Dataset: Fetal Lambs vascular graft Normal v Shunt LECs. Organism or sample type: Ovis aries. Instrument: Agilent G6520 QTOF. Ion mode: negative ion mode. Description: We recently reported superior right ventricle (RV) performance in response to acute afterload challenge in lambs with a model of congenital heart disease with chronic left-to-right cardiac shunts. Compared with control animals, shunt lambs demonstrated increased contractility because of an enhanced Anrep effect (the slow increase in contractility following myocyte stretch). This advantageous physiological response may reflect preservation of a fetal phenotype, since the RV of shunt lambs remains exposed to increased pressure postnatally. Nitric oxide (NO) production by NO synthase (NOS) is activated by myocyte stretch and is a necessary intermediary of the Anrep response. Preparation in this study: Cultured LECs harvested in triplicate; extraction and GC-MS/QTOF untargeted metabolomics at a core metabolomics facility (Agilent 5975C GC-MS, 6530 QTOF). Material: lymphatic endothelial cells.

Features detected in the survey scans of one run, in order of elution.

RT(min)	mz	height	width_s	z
25.91	436.860	1.8e3	57	-
25.91	134.972	1.2e3	76	-
25.93	168.964	9.8e2	56	-
25.93	161.005	8.9e2	7	-
25.93	1062.010	8.6e2	5	-
25.94	657.790	8.3e2	40	-
25.98	256.898	1.4e3	11	-
25.98	432.919	1.3e3	17	-
25.98	285.044	1.2e3	46	-
25.99	490.802	1.2e3	33	-
25.99	176.977	8.7e2	9	-
25.99	372.870	8.5e2	15	-
26.01	252.905	1.2e3	41	-
26.01	122.967	9.9e2	14	-
26.01	171.136	9.7e2	39	-
26.03	161.003	1.1e3	20	-
26.03	282.254	1.1e3	16	-
26.03	170.832	9.8e2	76	-
26.04	354.852	1.1e3	21	-
26.04	251.019	1.0e3	54	-
26.06	256.901	9.7e2	11	-
26.06	501.845	8.2e2	13	-
26.08	193.025	1.6e3	6	-
26.08	430.834	1.4e3	70	-
26.08	434.879	1.0e3	15	-
26.08	325.184	8.5e2	37	-
26.09	265.032	1.6e3	98	-
26.09	462.898	1.1e3	51	-
26.09	442.865	8.7e2	9	-
26.09	220.922	8.4e2	11	-
26.11	490.799	1.1e3	19	-
26.13	234.923	1.6e3	11	-
26.13	214.912	8.9e2	7	-
26.16	196.882	1.5e3	13	-
26.18	276.948	1.8e3	31	-
26.18	415.874	1.1e3	15	-
26.19	413.859	1.2e3	13	-
26.21	233.923	1.7e3	114	-
26.21	205.009	8.5e2	15	-
26.23	171.140	1.1e3	16	-
